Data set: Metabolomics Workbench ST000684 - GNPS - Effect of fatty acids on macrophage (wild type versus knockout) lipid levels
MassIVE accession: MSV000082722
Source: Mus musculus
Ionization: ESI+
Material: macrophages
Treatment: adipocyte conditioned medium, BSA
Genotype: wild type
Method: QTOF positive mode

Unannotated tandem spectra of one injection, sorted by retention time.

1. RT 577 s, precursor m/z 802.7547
184.0715 [0.03] 264.2683 [0.12] 367.3325 [0.03] 385.3455 [0.02] 413.2651 [1.00]
481.4267 [0.02] 502.4988 [0.11] 520.5135 [0.03] 522.5235 [0.05] 531.4393 [0.07]
533.4551 [0.04] 535.4691 [0.04] 546.5269 [0.03] 547.4679 [0.05] 548.5397 [0.03]
603.5323 [0.04] 742.4584 [0.02] 743.4532 [0.06] 784.7509 [0.68]

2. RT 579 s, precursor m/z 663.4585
302.1507 [0.01] 383.1412 [0.04] 439.2067 [0.06] 495.2664 [0.24] 515.4946 [0.01]
526.8849 [0.01] 548.4696 [0.03] 551.3280 [0.20] 565.5121 [0.01] 565.5524 [0.01]
589.6108 [0.02] 607.3885 [0.32] 628.6218 [0.02] 631.6075 [0.01] 645.6274 [0.04]
646.4044 [0.01] 646.5800 [0.02] 646.6643 [0.01] 646.6948 [0.01] 663.4517 [1.00]

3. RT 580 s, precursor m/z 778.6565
221.0485 [0.06] 237.2211 [0.02] 473.3292 [0.10] 493.4223 [0.09] 505.4236 [0.08]
507.4412 [1.00] 519.4406 [0.27] 521.4580 [0.51] 522.5192 [0.04] 533.4559 [0.45]
535.4728 [0.50] 547.4702 [0.12] 549.4841 [0.04] 561.4888 [0.03] 725.6082 [0.03]
743.6241 [0.34] 761.6240 [0.02] 761.6592 [0.07]

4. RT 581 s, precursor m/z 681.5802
255.2092 [0.37] 285.2608 [0.02] 440.2118 [0.03] 495.2609 [0.05] 495.2888 [0.04]
496.2697 [0.15] 537.4658 [0.23] 551.3274 [0.08] 552.3364 [0.20] 566.5178 [0.07]
596.6103 [0.04] 607.3822 [0.04] 608.3945 [0.28] 632.6287 [0.04] 663.5756 [0.03]
664.4582 [1.00] 664.6590 [0.05] 679.3586 [0.04]

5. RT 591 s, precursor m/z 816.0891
81.0702 [0.03] 109.0978 [0.07] 133.0836 [0.04] 184.0723 [0.77] 185.0736 [0.09]
233.1955 [0.04] 285.2507 [0.04] 311.2548 [0.06] 413.3109 [0.05] 495.4402 [0.25]
517.4192 [0.04] 534.5211 [0.06] 543.4321 [0.30] 543.4612 [0.16] 545.4451 [0.38]
547.4777 [0.19] 549.4821 [1.00] 551.5018 [0.22] 571.4581 [0.10] 606.5568 [0.06]
629.5636 [0.06] 631.5613 [0.68] 631.5997 [0.04] 653.5434 [0.07] 747.5345 [0.09]
756.5219 [0.14] 756.5918 [0.05] 757.5045 [0.09] 758.5639 [0.31] 765.5185 [0.09]
783.8161 [0.07] 784.7450 [0.07] 797.8569 [0.17] 799.7158 [0.05] 799.7393 [0.07]

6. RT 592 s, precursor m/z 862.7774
59.0625 [0.03] 60.0661 [0.01] 88.1124 [0.06] 207.9993 [0.01] 547.4644 [0.01]
548.4641 [0.01] 563.5368 [0.01] 573.4940 [0.01] 655.5668 [0.01] 677.5374 [0.01]
743.6106 [0.01] 775.5257 [0.01] 785.6750 [0.01] 827.6978 [0.01] 827.7565 [0.01]
844.7383 [0.01] 845.6911 [0.01] 845.7222 [0.01] 845.7900 [0.01] 845.8290 [0.01]
862.7726 [1.00]

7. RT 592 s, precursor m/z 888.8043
88.0769 [0.01] 88.1132 [0.18] 870.8261 [0.01] 888.7997 [1.00]

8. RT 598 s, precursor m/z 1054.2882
147.0682 [0.01] 184.0740 [0.02] 207.0317 [0.01] 221.0845 [0.03] 267.0008 [0.01]
281.0530 [0.05] 295.1057 [0.01] 341.0193 [0.02] 355.0706 [0.11] 415.0392 [0.02]
429.0881 [0.07] 503.1118 [0.06] 577.1278 [0.02] 811.6504 [0.01] 811.7066 [0.01]
887.7089 [0.01] 899.7094 [0.01] 1037.2671 [0.02] 1037.3013 [0.01] 1054.3016 [1.00]

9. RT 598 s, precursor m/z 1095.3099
59.0630 [0.02] 705.5815 [0.01] 837.6605 [0.01] 837.6953 [0.02] 849.7105 [0.01]
937.7074 [0.01] 1000.8078 [0.01] 1012.8505 [0.01] 1029.8461 [0.01] 1030.8287 [0.01]
1030.8772 [0.02] 1060.8837 [0.01] 1060.9266 [0.01] 1095.3210 [1.00]

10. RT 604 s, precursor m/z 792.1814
88.1140 [0.10] 130.1622 [0.14] 184.0682 [0.05] 211.1975 [0.07] 222.9124 [0.07]
227.1920 [0.09] 339.2805 [0.02] 339.3091 [0.02] 519.4334 [0.10] 519.4574 [0.24]
521.4528 [0.79] 521.4810 [0.31] 547.4611 [0.47] 547.4850 [0.18] 547.5025 [0.05]
549.4824 [0.47] 606.5470 [0.60] 607.5501 [1.00] 607.5776 [0.67] 651.4874 [0.09]
651.5153 [0.41] 651.5385 [0.27] 651.5582 [0.28] 697.7520 [0.06] 725.7164 [0.06]
734.5453 [0.16] 734.5845 [0.40] 739.7723 [0.28] 743.7277 [0.48] 775.7610 [0.26]

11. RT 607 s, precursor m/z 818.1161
184.0738 [0.02] 311.2493 [0.03] 521.4696 [0.07] 523.4954 [0.03] 534.5192 [0.04]
545.4388 [0.03] 545.4636 [0.03] 547.4707 [1.00] 549.4835 [0.09] 551.4992 [0.02]
551.5209 [0.04] 573.4782 [0.04] 633.5536 [0.03] 633.5812 [0.27] 760.5720 [0.05]
760.5963 [0.08] 783.7789 [0.02] 783.7986 [0.02] 797.7695 [0.03] 800.7781 [0.04]
801.7210 [0.05] 801.8429 [0.06]

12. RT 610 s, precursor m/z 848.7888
547.4717 [0.14] 548.4748 [0.45] 549.4792 [0.51] 550.4909 [0.27] 551.4943 [0.27]
573.4882 [0.06] 574.4915 [0.22] 575.4985 [0.51] 576.5062 [0.90] 577.5087 [1.00]
578.5177 [0.02] 602.5230 [0.02] 603.5237 [0.04] 813.7263 [0.03] 831.7336 [0.19]
846.0475 [0.02]

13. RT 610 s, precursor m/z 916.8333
88.1134 [0.21] 662.5074 [0.01] 815.6989 [0.01] 821.4776 [0.01] 899.8773 [0.01]
916.8253 [1.00]

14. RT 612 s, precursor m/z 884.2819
203.1786 [0.07] 269.2252 [0.07] 287.2361 [0.13] 295.2411 [0.03] 299.2551 [0.04]
313.2605 [0.13] 325.2734 [0.03] 535.4728 [0.03] 537.4863 [0.47] 551.5037 [0.04]
563.5016 [1.00] 575.5023 [0.03] 579.8197 [0.05] 580.8290 [0.04] 585.4841 [0.11]
597.4846 [0.11] 599.4997 [0.17] 611.5027 [0.60] 611.8798 [0.02] 612.8877 [0.02]
613.5150 [0.11] 625.5198 [0.50] 639.5342 [0.02] 849.7325 [0.02] 849.7715 [0.02]
867.7436 [0.54] 881.9433 [0.02] 884.2822 [0.20]

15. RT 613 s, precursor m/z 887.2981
59.0630 [0.09] 71.0616 [0.03] 538.4926 [0.05] 539.4908 [0.05] 540.4960 [0.03]
563.5032 [0.06] 564.5039 [0.14] 565.5100 [0.17] 566.5097 [0.09] 581.8342 [0.20]
582.8376 [0.36] 583.8450 [0.02] 587.4937 [0.03] 600.5081 [0.03] 601.5200 [0.02]
602.5101 [0.02] 612.4996 [0.04] 613.5099 [0.10] 613.8849 [0.08] 614.5110 [0.07]
614.8908 [0.18] 626.5254 [0.05] 627.5247 [0.08] 628.5270 [0.05] 869.7547 [0.04]
870.7526 [0.15] 887.2946 [1.00]

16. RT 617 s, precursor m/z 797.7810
211.2051 [0.02] 239.2368 [0.03] 496.4414 [0.02] 523.4716 [0.77] 524.4752 [1.00]
538.4924 [0.04] 551.5035 [0.51] 552.5065 [0.82] 724.6971 [0.06] 795.2007 [0.02]

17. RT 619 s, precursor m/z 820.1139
237.2138 [0.03] 520.4741 [0.02] 521.4514 [0.12] 547.4718 [0.41] 547.5256 [0.06]
548.5126 [0.18] 549.4866 [1.00] 551.5081 [0.03] 551.5292 [0.03] 575.4979 [0.05]
575.5116 [0.05] 635.6220 [0.09] 733.5587 [0.10] 802.8687 [0.02] 803.7085 [0.06]
811.7635 [0.04] 811.8318 [0.03] 818.2507 [0.02]

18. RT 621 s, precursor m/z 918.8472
88.1131 [0.37] 612.8846 [0.07] 613.8906 [0.85] 614.8942 [1.00] 615.8964 [0.07]
918.8452 [0.81]

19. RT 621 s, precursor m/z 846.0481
311.2767 [0.03] 478.2999 [0.06] 523.4997 [0.11] 524.4873 [0.04] 547.4406 [0.02]
547.4700 [0.37] 549.4811 [0.09] 573.4809 [0.03] 575.5042 [1.00] 577.4803 [0.07]
577.5245 [0.04] 661.6066 [0.20] 785.6609 [0.02] 827.8134 [0.04] 827.8702 [0.04]
828.7509 [0.10] 828.8077 [0.03] 828.8585 [0.04] 829.6999 [0.02] 829.7464 [0.08]

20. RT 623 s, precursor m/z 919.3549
88.1130 [0.02] 612.8867 [0.12] 613.8887 [0.69] 614.8920 [0.90] 615.9016 [0.20]
916.4150 [0.03] 919.3503 [1.00]

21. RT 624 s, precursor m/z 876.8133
549.4821 [0.02] 550.4902 [0.05] 551.4957 [0.05] 552.5054 [0.04] 553.5079 [0.04]
574.4901 [0.05] 575.5022 [0.35] 576.5063 [0.87] 577.5107 [1.00] 578.5215 [0.28]
579.5253 [0.30] 601.5190 [0.07] 602.5233 [0.30] 603.5284 [0.48] 604.5380 [0.45]
605.5421 [0.57] 841.7497 [0.02] 859.7659 [0.23] 873.9926 [0.02]

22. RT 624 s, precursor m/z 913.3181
563.5027 [0.01] 564.5096 [0.02] 565.5198 [0.01] 566.5211 [0.02] 607.8541 [0.06]
608.8600 [0.48] 609.8668 [0.55] 610.8728 [0.50] 611.8795 [0.37] 612.8865 [0.24]
613.8923 [0.11] 614.8923 [0.02] 625.5148 [0.01] 626.5204 [0.02] 639.5357 [0.01]
640.5385 [0.03] 896.7797 [0.04] 913.3193 [1.00]

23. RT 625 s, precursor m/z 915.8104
609.8651 [0.03] 610.8732 [0.37] 611.8776 [1.00] 612.8837 [0.93] 613.8902 [0.62]
614.8956 [0.13] 913.4128 [0.04] 915.8129 [0.13]

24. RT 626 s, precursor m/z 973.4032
71.0626 [0.01] 74.0980 [0.05] 88.1132 [0.01] 102.1273 [0.02] 815.7059 [0.03]
848.5295 [0.01] 848.5672 [0.01] 867.7540 [0.01] 869.7551 [0.01] 877.6232 [0.01]
878.5820 [0.01] 879.7193 [0.01] 888.7516 [0.02] 891.7418 [0.03] 891.7740 [0.01]
905.7184 [0.01] 905.7509 [0.01] 905.7833 [0.01] 907.7379 [0.01] 908.6396 [0.01]
913.7277 [0.02] 913.7595 [0.01] 920.6962 [0.01] 938.6544 [0.01] 938.7570 [0.01]
938.9201 [0.01] 956.9549 [0.01] 973.4019 [1.00]

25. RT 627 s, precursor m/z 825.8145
537.4860 [0.03] 538.4902 [0.04] 551.5028 [0.56] 552.5061 [1.00] 566.5210 [0.04]
686.6755 [0.03] 752.7250 [0.08]

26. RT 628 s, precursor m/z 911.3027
551.5049 [0.01] 562.5139 [0.01] 562.5439 [0.01] 563.5198 [0.01] 563.5420 [0.01]
565.5333 [0.01] 594.2579 [0.01] 605.8377 [0.01] 606.8463 [0.18] 607.8558 [0.22]
608.8586 [0.19] 609.8659 [0.16] 610.8680 [0.13] 611.8773 [0.09] 612.5131 [0.01]
612.8913 [0.05] 613.8868 [0.02] 625.5048 [0.01] 627.5396 [0.01] 639.5533 [0.01]
640.5755 [0.01] 654.5491 [0.01] 818.5170 [0.01] 829.7176 [0.21] 832.5406 [0.01]
893.7781 [0.01] 894.7897 [0.01] 908.8824 [0.01] 911.3083 [1.00]

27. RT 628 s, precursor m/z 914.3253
566.5201 [0.02] 567.5215 [0.01] 589.5182 [0.01] 591.5369 [0.02] 592.5358 [0.06]
593.5398 [0.03] 601.5188 [0.01] 608.8607 [0.03] 609.8640 [0.29] 610.8707 [0.35]
611.8774 [0.27] 612.5062 [0.01] 612.8825 [0.16] 613.5039 [0.01] 613.8849 [0.06]
615.5323 [0.04] 617.5399 [0.01] 626.5339 [0.01] 627.5280 [0.01] 628.5406 [0.01]
629.5444 [0.02] 640.5394 [0.01] 641.5424 [0.01] 829.7250 [0.03] 896.7927 [0.01]
897.7856 [0.04] 914.3267 [1.00]

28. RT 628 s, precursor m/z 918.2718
612.8854 [0.17] 613.8909 [1.00] 614.8964 [0.17]

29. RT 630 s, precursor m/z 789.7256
507.4645 [0.02] 507.4922 [0.03] 533.4863 [0.12] 533.5126 [0.03] 535.5049 [1.00]
547.4738 [0.08] 549.4799 [0.03] 549.5009 [0.03] 561.5150 [0.10] 563.5410 [0.05]
603.5315 [0.03] 604.5367 [0.10] 604.5629 [0.04] 605.5287 [0.04] 605.5549 [0.12]
757.7731 [0.03] 789.7275 [0.53]

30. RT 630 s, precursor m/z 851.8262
239.2372 [0.05] 240.2410 [0.02] 265.2535 [0.03] 313.2745 [0.02] 549.4872 [0.11]
550.4907 [0.20] 551.5012 [0.64] 552.5043 [0.81] 576.6758 [0.02] 577.5167 [0.78]
578.5206 [1.00] 579.5298 [0.13] 580.5328 [0.18] 606.5532 [0.05] 834.7620 [0.10]
849.0711 [0.04]

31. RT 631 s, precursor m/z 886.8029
264.2673 [0.07] 269.2156 [0.07] 287.2381 [0.10] 341.3041 [0.06] 536.5094 [0.10]
537.5132 [0.11] 538.4938 [0.04] 538.5180 [0.12] 539.5229 [0.11] 546.5367 [0.04]
564.5385 [0.11] 565.5226 [1.00] 585.4791 [0.11] 585.4943 [0.16] 599.4866 [0.05]
599.5193 [0.16] 602.5234 [0.05] 604.5873 [0.05] 604.6097 [0.14] 613.5004 [0.18]
613.5295 [0.11] 615.5380 [0.06] 627.5302 [0.13] 630.6216 [0.41] 632.6149 [0.04]
632.6403 [0.05] 648.6229 [0.09] 804.7654 [0.05] 822.7596 [0.10] 829.7036 [0.10]
867.7508 [0.11] 868.8702 [0.06] 869.7455 [0.04] 869.7828 [0.27] 869.8455 [0.14]
883.9240 [0.04]

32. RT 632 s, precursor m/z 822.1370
521.4746 [0.05] 522.4861 [0.07] 523.4714 [0.14] 535.5089 [0.03] 536.4955 [0.02]
547.4988 [0.02] 547.5139 [0.02] 548.5161 [0.12] 549.4880 [1.00] 550.5257 [0.21]
551.4980 [0.62] 561.5092 [0.03] 562.5261 [0.05] 563.5328 [0.05] 576.5378 [0.05]
577.5152 [0.06] 577.5320 [0.04] 804.7507 [0.06] 804.8166 [0.03]

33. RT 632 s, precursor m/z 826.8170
239.2373 [0.03] 240.2409 [0.02] 524.4750 [0.05] 525.4771 [0.05] 551.5026 [0.48]
552.5052 [0.96] 553.5074 [1.00] 580.5389 [0.04] 581.5402 [0.06] 753.7303 [0.05]
824.1381 [0.02]

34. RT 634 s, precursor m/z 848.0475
265.2560 [0.02] 339.2911 [0.03] 534.4927 [0.03] 547.5093 [0.25] 548.5159 [0.43]
549.4861 [0.68] 551.5059 [0.04] 561.4995 [0.12] 561.5237 [0.13] 562.4643 [0.03]
562.5270 [0.45] 563.5325 [0.04] 574.5284 [0.05] 575.5146 [0.89] 576.5377 [1.00]
577.5173 [0.63] 589.5160 [0.02] 589.5747 [0.02] 590.5483 [0.03] 590.5725 [0.03]
591.5657 [0.04] 602.5709 [0.03] 603.5266 [0.03] 724.6989 [0.04] 797.7801 [0.04]
812.8134 [0.02] 830.7750 [0.22] 830.8206 [0.03] 830.8895 [0.03] 831.7264 [0.04]

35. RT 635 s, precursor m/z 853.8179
549.4885 [0.03] 550.4917 [0.10] 551.4967 [0.25] 552.5033 [0.45] 553.5098 [0.55]
554.5119 [0.41] 577.5189 [0.11] 578.5222 [0.52] 579.5255 [1.00] 580.5282 [0.90]
581.5401 [0.18] 582.5436 [0.15] 780.7531 [0.02] 836.7714 [0.04]

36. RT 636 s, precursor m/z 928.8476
203.1777 [0.05] 204.1837 [0.03] 269.2263 [0.04] 270.2298 [0.03] 287.2354 [0.07]
288.2396 [0.06] 313.2559 [0.03] 314.2576 [0.03] 339.2902 [0.04] 340.2932 [0.04]
341.3014 [0.05] 342.3065 [0.04] 547.4722 [0.04] 575.4974 [0.12] 579.5353 [0.06]
580.5366 [0.15] 581.5366 [0.15] 601.5158 [0.15] 603.5331 [0.35] 605.5501 [0.17]
606.5519 [0.55] 607.5560 [0.56] 625.5162 [0.07] 626.5216 [0.28] 627.5270 [0.38]
628.5377 [0.19] 629.5482 [1.00] 630.5488 [0.03] 631.5632 [0.12] 653.5566 [0.02]
654.5529 [0.15] 655.5588 [0.21] 657.5787 [0.22] 893.7890 [0.05] 911.7964 [0.60]
925.8408 [0.03]

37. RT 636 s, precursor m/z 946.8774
88.1133 [0.19] 577.5162 [0.01] 610.8724 [0.01] 611.8774 [0.02] 612.8772 [0.01]
642.9231 [0.03] 643.9329 [0.02] 644.9345 [0.01] 946.8743 [1.00]

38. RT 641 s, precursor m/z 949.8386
102.1284 [0.05] 575.4980 [0.02] 576.5063 [0.03] 578.5138 [0.04] 612.8811 [0.06]
613.8848 [0.56] 614.8957 [0.03] 644.9418 [0.13] 645.9465 [1.00] 646.9459 [0.09]
864.7518 [0.03] 867.7614 [0.04] 889.7188 [0.30] 890.7056 [0.04] 891.7704 [0.04]
932.8260 [0.03]

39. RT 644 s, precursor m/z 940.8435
269.2268 [0.01] 579.5371 [0.01] 591.5252 [0.01] 593.5557 [0.04] 619.5650 [0.11]
627.5341 [0.02] 639.5331 [0.07] 639.6030 [0.01] 641.5563 [0.02] 653.5638 [0.03]
667.6160 [0.01] 839.7482 [0.05] 857.7506 [0.03] 858.7616 [0.54] 883.7800 [0.02]
905.8622 [0.01] 923.7852 [0.01] 923.8196 [0.03] 940.8315 [1.00]

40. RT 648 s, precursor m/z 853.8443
239.2366 [0.02] 551.5031 [0.47] 552.5060 [1.00] 579.5338 [0.62] 580.5370 [0.93]
581.5410 [0.02] 608.5659 [0.02] 714.7091 [0.03] 780.7594 [0.10] 851.0873 [0.03]
